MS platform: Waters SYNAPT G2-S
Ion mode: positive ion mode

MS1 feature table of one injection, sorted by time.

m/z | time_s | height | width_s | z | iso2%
389.131 | 102 | 2.9e3 | 22 | - | -
242.046 | 102 | 2.8e3 | 17 | - | -
158.081 | 102 | 2.5e3 | 17 | - | -
199.057 | 102 | 2.4e3 | 17 | - | -
136.015 | 102 | 2.2e3 | 17 | - | -
356.133 | 107 | 2.7e3 | 17 | - | -
200.128 | 107 | 2.5e3 | 12 | - | -
182.118 | 107 | 2.1e3 | 29 | - | -
193.047 | 107 | 2.0e3 | 12 | - | -
357.078 | 107 | 2.0e3 | 17 | - | -
342.117 | 107 | 1.8e3 | 25 | - | -
313.084 | 111 | 2.6e3 | 49 | - | -
156.102 | 111 | 2.2e3 | 25 | - | -
122.060 | 111 | 1.9e3 | 29 | - | -
162.092 | 111 | 1.7e3 | 17 | - | -
398.146 | 111 | 1.4e3 | 29 | - | -
241.119 | 116 | 2.8e3 | 29 | - | -
206.118 | 116 | 2.7e3 | 29 | - | -
239.139 | 116 | 2.5e3 | 29 | - | -
285.094 | 116 | 1.8e3 | 46 | - | -
436.123 | 116 | 1.7e3 | 46 | - | -
234.113 | 119 | 2.8e3 | 34 | - | -
216.102 | 119 | 2.6e3 | 34 | - | -
169.050 | 119 | 2.6e3 | 21 | - | -
264.123 | 119 | 2.5e3 | 41 | - | -
244.097 | 119 | 2.4e3 | 58 | - | -
415.120 | 119 | 2.4e3 | 29 | - | -
250.071 | 119 | 2.3e3 | 38 | - | -
410.145 | 119 | 2.1e3 | 38 | - | -
289.124 | 119 | 2.0e3 | 34 | - | -
297.141 | 119 | 2.0e3 | 24 | - | -
294.134 | 119 | 2.0e3 | 37 | - | -
438.139 | 119 | 1.9e3 | 38 | - | -
386.144 | 119 | 1.6e3 | 24 | - | -
149.071 | 119 | 1.4e3 | 34 | - | -
265.068 | 123 | 2.8e3 | 34 | - | -
369.116 | 123 | 2.8e3 | 37 | - | -
384.130 | 123 | 2.8e3 | 46 | - | -
425.104 | 123 | 2.6e3 | 41 | - | -
280.118 | 123 | 2.5e3 | 29 | - | -
278.101 | 123 | 2.3e3 | 49 | - | -
245.080 | 123 | 2.3e3 | 54 | - | -
199.095 | 123 | 2.3e3 | 37 | - | -
351.107 | 123 | 2.3e3 | 36 | - | -
396.128 | 123 | 2.1e3 | 42 | - | -
218.118 | 123 | 2.0e3 | 21 | - | -
282.133 | 123 | 1.5e3 | 24 | - | -
246.113 | 128 | 2.9e3 | 25 | - | -
122.026 | 128 | 2.8e3 | 41 | - | -
260.092 | 128 | 2.8e3 | 58 | - | -
439.120 | 128 | 2.8e3 | 50 | - | -
394.112 | 128 | 2.6e3 | 38 | - | -
235.096 | 128 | 2.4e3 | 73 | - | -
479.115 | 128 | 2.2e3 | 22 | - | -
121.065 | 128 | 1.9e3 | 54 | - | -
105.070 | 128 | 1.8e3 | 54 | - | -
313.162 | 128 | 1.8e3 | 34 | - | -
467.117 | 128 | 1.7e3 | 17 | - | -
269.099 | 128 | 1.7e3 | 29 | - | -
260.128 | 128 | 1.5e3 | 25 | - | -
301.121 | 128 | 1.5e3 | 16 | - | -
306.135 | 131 | 2.7e3 | 36 | - | -
205.048 | 131 | 2.7e3 | 25 | - | -
443.151 | 131 | 2.1e3 | 32 | - | -
135.081 | 131 | 2.0e3 | 71 | - | -
189.091 | 131 | 1.9e3 | 61 | - | -
453.135 | 131 | 1.8e3 | 37 | - | -
161.060 | 136 | 2.5e3 | 41 | - | -
441.136 | 136 | 2.3e3 | 37 | - | -
182.058 | 136 | 1.7e3 | 20 | - | -
165.091 | 145 | 2.7e3 | 34 | - | -
219.101 | 145 | 2.3e3 | 32 | - | -
419.093 | 145 | 2.3e3 | 53 | - | -
328.117 | 145 | 2.1e3 | 20 | - | -
247.058 | 145 | 1.9e3 | 24 | - | -
119.086 | 145 | 1.7e3 | 78 | - | -
133.101 | 145 | 1.6e3 | 89 | - | -
431.094 | 145 | 1.3e3 | 29 | - | -
233.080 | 148 | 2.7e3 | 34 | - | -
253.105 | 148 | 2.2e3 | 49 | - | -
449.104 | 148 | 2.0e3 | 29 | - | -
203.070 | 148 | 1.9e3 | 51 | - | -
318.226 | 148 | 1.6e3 | 25 | - | -
277.068 | 148 | 1.3e3 | 36 | - | -
321.094 | 148 | 8.7e2 | 29 | - | -
463.120 | 152 | 2.9e3 | 20 | - | -
263.089 | 152 | 2.8e3 | 46 | - | -
273.075 | 152 | 1.7e3 | 34 | - | -
406.115 | 152 | 9.9e2 | 32 | - | -
329.100 | 152 | 7.2e2 | 45 | - | -
107.086 | 157 | 2.9e3 | 37 | - | -
242.080 | 157 | 2.6e3 | 29 | - | -
187.109 | 157 | 2.6e3 | 37 | - | -
298.071 | 157 | 2.5e3 | 17 | - | -
277.106 | 157 | 2.4e3 | 25 | - | -
309.131 | 157 | 2.4e3 | 61 | - | -
131.086 | 157 | 2.3e3 | 49 | - | -
291.121 | 157 | 1.2e3 | 24 | - | -
229.085 | 157 | 1.2e3 | 57 | - | -
140.069 | 157 | 9.9e2 | 16 | - | -
175.112 | 157 | 9.1e2 | 61 | - | -
493.167 | 160 | 2.4e3 | 17 | - | -
433.110 | 160 | 2.1e3 | 53 | - | -
465.134 | 160 | 2.0e3 | 34 | - | -
453.172 | 160 | 1.7e3 | 37 | - | -
301.073 | 160 | 1.4e3 | 121 | - | -
195.101 | 160 | 1.4e3 | 29 | - | -
277.142 | 160 | 1.2e3 | 29 | - | -
422.144 | 160 | 6.6e2 | 17 | - | -
479.151 | 165 | 2.2e3 | 25 | - | -
128.062 | 165 | 9.9e2 | 77 | - | -
194.002 | 169 | 1.7e3 | 15 | - | -
217.122 | 169 | 1.1e3 | 61 | - | -
219.138 | 169 | 9.1e2 | 49 | - | -
279.092 | 174 | 2.0e3 | 54 | - | -
227.126 | 177 | 2.8e3 | 20 | - | -
451.158 | 177 | 1.7e3 | 20 | - | -
427.193 | 177 | 1.7e3 | 24 | - | -
405.115 | 181 | 2.4e3 | 52 | - | -
463.120 | 181 | 2.2e3 | 20 | - | -
239.126 | 181 | 1.1e3 | 57 | - | -
271.096 | 181 | 8.4e2 | 64 | - | -
131.050 | 181 | 8.4e2 | 32 | - | -
143.086 | 181 | 6.6e2 | 49 | - | -
469.166 | 185 | 2.3e3 | 29 | - | -
330.134 | 185 | 2.2e3 | 73 | - | -
417.115 | 185 | 1.2e3 | 33 | - | -
339.140 | 185 | 1.1e3 | 37 | - | -
449.105 | 185 | 9.2e2 | 32 | - | -
397.147 | 185 | 8.1e2 | 40 | - | -
241.087 | 185 | 7.8e2 | 49 | - | -
269.150 | 189 | 2.5e3 | 17 | - | -
172.976 | 189 | 1.8e3 | 25 | - | -
217.085 | 189 | 1.7e3 | 61 | - | -
244.095 | 189 | 1.2e3 | 40 | - | -
408.132 | 189 | 9.7e2 | 52 | - | -
457.111 | 189 | 8.1e2 | 20 | - | -
293.136 | 194 | 2.4e3 | 40 | - | -
247.095 | 194 | 2.3e3 | 70 | - | -
374.252 | 194 | 1.5e3 | 37 | - | -
232.101 | 194 | 1.3e3 | 24 | - | -
337.161 | 194 | 1.1e3 | 37 | - | -
313.161 | 194 | 8.5e2 | 24 | - | -
332.147 | 194 | 8.1e2 | 25 | - | -
341.157 | 194 | 4.8e2 | 78 | - | -
203.107 | 197 | 1.4e3 | 57 | - | -
293.098 | 197 | 1.1e3 | 21 | - | -
273.166 | 197 | 9.7e2 | 15 | - | -
207.033 | 197 | 8.7e2 | 28 | - | -
243.100 | 197 | 3.9e2 | 41 | - | -
137.096 | 202 | 2.3e3 | 24 | - | -
233.116 | 202 | 1.8e3 | 139 | - | -
197.129 | 202 | 1.8e3 | 17 | - | -
401.113 | 202 | 8.9e2 | 33 | - | -
109.102 | 202 | 6.3e2 | 53 | - | -
447.196 | 206 | 2.2e3 | 20 | - | -
271.203 | 206 | 1.8e3 | 32 | - | -
223.060 | 206 | 1.7e3 | 44 | - | -
259.096 | 206 | 1.3e3 | 48 | - | -
201.956 | 206 | 1.2e3 | 80 | - | -
229.141 | 206 | 1.0e3 | 20 | - | -
138.055 | 206 | 5.7e2 | 37 | - | -
467.187 | 206 | 4.2e2 | 32 | - | -
315.129 | 209 | 1.2e3 | 32 | - | -
311.089 | 209 | 9.1e2 | 25 | - | -
335.148 | 209 | 6.1e2 | 57 | - | -
187.076 | 209 | 5.2e2 | 33 | - | -
173.058 | 214 | 2.5e3 | 25 | - | -
307.151 | 214 | 2.1e3 | 25 | - | -
163.112 | 214 | 7.9e2 | 44 | - | -
255.065 | 214 | 6.8e2 | 21 | - | -
305.135 | 214 | 6.1e2 | 24 | - | -
110.976 | 214 | 6.1e2 | 33 | - | -
471.219 | 217 | 2.9e3 | 25 | - | -
231.136 | 217 | 2.2e3 | 28 | - | -
401.143 | 217 | 1.3e3 | 20 | - | -
222.112 | 217 | 8.0e2 | 28 | - | -
229.155 | 217 | 4.0e2 | 53 | - | -
477.135 | 222 | 2.8e3 | 17 | - | -
505.127 | 222 | 2.0e3 | 13 | - | -
221.117 | 222 | 1.9e3 | 17 | - | -
279.123 | 222 | 1.1e3 | 37 | - | -
205.122 | 222 | 6.0e2 | 45 | - | -
181.072 | 222 | 5.4e2 | 77 | - | -
430.178 | 222 | 3.6e2 | 20 | - | -
273.112 | 226 | 7.0e2 | 57 | - | -
215.107 | 226 | 5.6e2 | 40 | - | -
179.107 | 226 | 5.3e2 | 40 | - | -
443.153 | 230 | 1.8e3 | 32 | - | -
318.132 | 230 | 9.5e2 | 15 | - | -
231.066 | 230 | 6.3e2 | 45 | - | -
365.120 | 230 | 6.2e2 | 48 | - | -
187.127 | 230 | 5.3e2 | 133 | - | -
273.075 | 234 | 2.2e3 | 25 | - | -
421.145 | 234 | 1.3e3 | 33 | - | -
327.136 | 234 | 9.4e2 | 24 | - | -
173.133 | 234 | 4.6e2 | 57 | - | -
499.122 | 234 | 4.1e2 | 25 | - | -
233.079 | 237 | 8.3e2 | 20 | - | -
223.132 | 242 | 1.4e3 | 32 | - | -
219.138 | 242 | 5.3e2 | 37 | - | -
364.060 | 246 | 2.7e3 | 20 | - | -
423.126 | 246 | 2.4e3 | 37 | - | -
318.228 | 246 | 1.8e3 | 21 | - | -
531.142 | 246 | 1.4e3 | 28 | - | -
149.907 | 246 | 4.8e2 | 20 | - | -
473.198 | 250 | 2.6e3 | 24 | - | -
221.115 | 250 | 1.9e3 | 17 | - | -
345.149 | 250 | 1.9e3 | 28 | - | -
433.139 | 250 | 1.1e3 | 20 | - | -
465.135 | 250 | 8.0e2 | 80 | - | -
523.251 | 250 | 6.1e2 | 37 | - | -
309.082 | 250 | 5.5e2 | 96 | - | -
309.180 | 250 | 5.0e2 | 32 | - | -
301.106 | 250 | 3.6e2 | 37 | - | -
413.141 | 254 | 2.6e3 | 17 | - | -
149.097 | 254 | 2.2e3 | 28 | - | -
227.127 | 254 | 1.2e3 | 28 | - | -
159.117 | 254 | 1.1e3 | 20 | - | -
344.243 | 254 | 8.7e2 | 25 | - | -
151.112 | 254 | 7.2e2 | 33 | - | -
277.108 | 254 | 3.5e2 | 61 | - | -
209.115 | 259 | 2.7e3 | 20 | - | -
225.160 | 259 | 2.3e3 | 17 | - | -
275.127 | 259 | 2.0e3 | 20 | - | -
431.124 | 259 | 1.9e3 | 44 | - | -
199.022 | 259 | 1.5e3 | 20 | - | -
283.153 | 259 | 1.4e3 | 24 | - | -
143.086 | 259 | 6.3e2 | 65 | - | -
141.019 | 259 | 4.6e2 | 45 | - | -
469.204 | 262 | 2.6e3 | 25 | - | -
173.056 | 262 | 1.6e3 | 12 | - | -
463.113 | 262 | 1.5e3 | 41 | - | -
177.128 | 262 | 1.3e3 | 25 | - | -
435.128 | 262 | 1.1e3 | 41 | - | -
138.056 | 262 | 8.9e2 | 32 | - | -
317.134 | 262 | 8.3e2 | 28 | - | -
421.145 | 262 | 4.2e2 | 32 | - | -
275.092 | 266 | 4.8e2 | 45 | - | -
450.175 | 270 | 2.1e3 | 33 | - | -
147.117 | 270 | 1.8e3 | 20 | - | -
387.162 | 270 | 1.6e3 | 28 | - | -
301.162 | 270 | 1.4e3 | 23 | - | -
144.993 | 270 | 8.0e2 | 183 | - | -
171.117 | 270 | 4.1e2 | 76 | - | -
491.166 | 270 | 2.8e2 | 28 | - | -
253.195 | 274 | 2.3e3 | 33 | - | -
151.922 | 274 | 1.4e3 | 100 | - | -
125.987 | 274 | 1.1e3 | 277 | - | -
457.106 | 274 | 6.1e2 | 23 | - | -
287.917 | 274 | 4.6e2 | 64 | - | -
177.958 | 274 | 3.7e2 | 116 | - | -
207.110 | 274 | 3.1e2 | 28 | - | -
235.132 | 279 | 1.3e3 | 40 | - | -
114.971 | 279 | 8.0e2 | 113 | - | -
214.918 | 279 | 6.0e2 | 97 | - | -
217.122 | 279 | 5.9e2 | 25 | - | -
149.907 | 279 | 4.2e2 | 68 | - | -
325.057 | 279 | 4.1e2 | 65 | - | -
197.911 | 279 | 3.7e2 | 33 | - | -
477.137 | 279 | 2.9e2 | 20 | - | -
131.962 | 279 | 1.9e2 | 41 | - | -
411.162 | 282 | 2.3e3 | 16 | - | -
291.121 | 282 | 1.8e3 | 25 | - | -
229.122 | 282 | 1.7e3 | 33 | - | -
183.117 | 282 | 1.7e3 | 13 | - | -
405.113 | 282 | 1.7e3 | 21 | - | -
192.949 | 282 | 1.2e3 | 32 | - | -
155.086 | 282 | 7.8e2 | 36 | - | -
157.101 | 282 | 7.1e2 | 41 | - | -
165.071 | 282 | 6.5e2 | 36 | - | -
290.858 | 282 | 4.6e2 | 69 | - | -
236.168 | 282 | 3.8e2 | 33 | - | -
313.103 | 282 | 2.8e2 | 33 | - | -
457.202 | 287 | 1.9e3 | 28 | - | -
191.143 | 287 | 1.6e3 | 28 | - | -
126.972 | 287 | 1.6e3 | 190 | - | -
236.939 | 287 | 1.5e3 | 84 | - | -
486.233 | 287 | 1.2e3 | 20 | - | -
209.928 | 287 | 9.3e2 | 96 | - | -
269.909 | 287 | 8.1e2 | 65 | - | -
196.912 | 287 | 5.3e2 | 93 | - | -
101.940 | 287 | 4.6e2 | 116 | - | -
179.106 | 287 | 4.1e2 | 20 | - | -
192.923 | 287 | 3.0e2 | 28 | - | -
112.956 | 290 | 1.6e3 | 166 | - | -
159.957 | 290 | 1.0e3 | 109 | - | -
181.933 | 290 | 9.3e2 | 93 | - | -
179.064 | 290 | 6.6e2 | 73 | - | -
131.951 | 290 | 6.0e2 | 169 | - | -
223.169 | 290 | 4.4e2 | 20 | - | -
214.987 | 290 | 3.7e2 | 48 | - | -
429.115 | 290 | 3.6e2 | 49 | - | -
138.964 | 290 | 2.9e2 | 36 | - | -
219.897 | 290 | 2.2e2 | 36 | - | -
193.132 | 294 | 3.9e2 | 28 | - | -
116.951 | 294 | 3.6e2 | 81 | - | -
220.112 | 294 | 3.4e2 | 44 | - | -
213.923 | 294 | 3.4e2 | 64 | - | -
125.096 | 299 | 2.0e3 | 20 | - | -
318.227 | 299 | 1.2e3 | 23 | - | -
370.222 | 299 | 1.1e3 | 23 | - | -
158.962 | 299 | 1.0e3 | 203 | - | -
286.921 | 299 | 8.7e2 | 88 | - | -
309.179 | 299 | 6.6e2 | 48 | - | -
371.203 | 299 | 6.6e2 | 48 | - | -
270.906 | 299 | 6.5e2 | 23 | - | -
269.917 | 299 | 4.6e2 | 56 | - | -
223.907 | 299 | 4.3e2 | 124 | - | -
219.928 | 299 | 2.5e2 | 36 | - | -
298.050 | 302 | 2.4e3 | 23 | - | -
289.103 | 302 | 2.3e3 | 16 | - | -
180.102 | 302 | 2.1e3 | 25 | - | -
195.066 | 302 | 1.9e3 | 28 | - | -
191.107 | 302 | 1.4e3 | 21 | - | -
232.997 | 302 | 9.7e2 | 21 | - | -
185.096 | 302 | 7.0e2 | 28 | - | -
177.055 | 302 | 6.5e2 | 23 | - | -
453.177 | 302 | 5.4e2 | 16 | - | -
307.151 | 302 | 4.3e2 | 48 | - | -
150.915 | 302 | 3.6e2 | 77 | - | -
173.132 | 302 | 3.4e2 | 16 | - | -
111.969 | 302 | 3.1e2 | 69 | - | -
316.210 | 307 | 1.0e3 | 25 | - | -
277.142 | 307 | 9.9e2 | 48 | - | -
193.917 | 307 | 5.5e2 | 51 | - | -
116.975 | 307 | 4.0e2 | 44 | - | -
135.044 | 307 | 3.9e2 | 44 | - | -
103.956 | 307 | 3.2e2 | 64 | - | -
427.158 | 307 | 3.1e2 | 20 | - | -
288.920 | 307 | 3.0e2 | 53 | - | -
253.143 | 310 | 2.1e3 | 25 | - | -
245.894 | 310 | 1.9e3 | 104 | - | -
208.944 | 310 | 1.9e3 | 88 | - | -
130.967 | 310 | 1.4e3 | 178 | - | -
421.110 | 310 | 1.2e3 | 21 | - | -
263.127 | 310 | 5.7e2 | 28 | - | -
309.131 | 310 | 3.0e2 | 28 | - | -
173.981 | 310 | 3.0e2 | 28 | - | -
149.134 | 310 | 3.0e2 | 28 | - | -
166.934 | 310 | 2.0e2 | 32 | - | -
407.130 | 315 | 2.7e3 | 15 | 1 | -
455.187 | 315 | 2.0e3 | 31 | - | -
191.941 | 315 | 1.6e3 | 100 | - | -
209.939 | 315 | 1.3e3 | 77 | - | -
250.900 | 315 | 1.3e3 | 113 | - | -
136.932 | 315 | 1.1e3 | 84 | - | -
133.065 | 315 | 1.0e3 | 20 | - | -
231.100 | 315 | 7.9e2 | 33 | - | -
309.937 | 315 | 7.2e2 | 109 | - | -
321.142 | 315 | 6.0e2 | 33 | - | -
247.892 | 315 | 5.0e2 | 51 | - | -
124.956 | 315 | 4.4e2 | 105 | - | -
280.098 | 315 | 3.5e2 | 33 | - | -
177.901 | 315 | 3.2e2 | 28 | - | -
307.859 | 315 | 3.1e2 | 23 | - | -
218.928 | 318 | 1.5e3 | 93 | - | -
445.108 | 318 | 7.7e2 | 28 | - | -
149.060 | 318 | 5.9e2 | 40 | - | -
299.089 | 318 | 3.3e2 | 48 | - | -
175.076 | 322 | 2.6e3 | 33 | - | -
223.095 | 322 | 2.4e3 | 52 | - | -
295.167 | 322 | 1.7e3 | 20 | - | -
254.024 | 322 | 1.5e3 | 28 | - | -
231.062 | 322 | 1.3e3 | 23 | - | -
141.959 | 322 | 1.0e3 | 113 | - | -
114.972 | 322 | 8.0e2 | 56 | - | -
405.118 | 322 | 5.4e2 | 48 | - | -
298.170 | 322 | 4.6e2 | 28 | - | -
325.055 | 322 | 4.2e2 | 41 | - | -
168.103 | 322 | 3.8e2 | 23 | - | -
138.990 | 322 | 3.6e2 | 68 | - | -
423.161 | 322 | 3.6e2 | 28 | - | -
110.976 | 322 | 3.3e2 | 69 | - | -
193.931 | 322 | 3.2e2 | 23 | - | -
143.960 | 322 | 3.2e2 | 33 | - | -
160.097 | 322 | 2.5e2 | 36 | - | -
131.965 | 322 | 2.3e2 | 25 | - | -
288.217 | 327 | 7.9e2 | 15 | - | -
331.209 | 327 | 6.2e2 | 20 | - | -
345.177 | 327 | 4.9e2 | 31 | - | -
282.222 | 327 | 4.1e2 | 64 | - | -
197.915 | 327 | 4.1e2 | 45 | - | -
188.938 | 327 | 3.9e2 | 73 | - | -
201.888 | 327 | 3.0e2 | 48 | - | -
234.120 | 327 | 2.2e2 | 15 | - | -
473.198 | 330 | 2.6e3 | 25 | - | -
401.176 | 330 | 2.4e3 | 21 | - | -
411.160 | 330 | 2.1e3 | 16 | 1 | -
377.083 | 330 | 1.9e3 | 12 | - | -
407.130 | 330 | 1.7e3 | 25 | - | -
237.934 | 330 | 5.3e2 | 93 | - | -
410.150 | 330 | 5.3e2 | 60 | - | -
440.074 | 330 | 4.8e2 | 28 | - | -
184.885 | 330 | 4.8e2 | 128 | - | -
112.968 | 330 | 2.6e2 | 64 | - | -
167.918 | 335 | 1.6e3 | 153 | - | -
179.917 | 335 | 5.3e2 | 44 | - | -
156.891 | 335 | 4.8e2 | 60 | - | -
227.883 | 335 | 4.2e2 | 40 | - | -
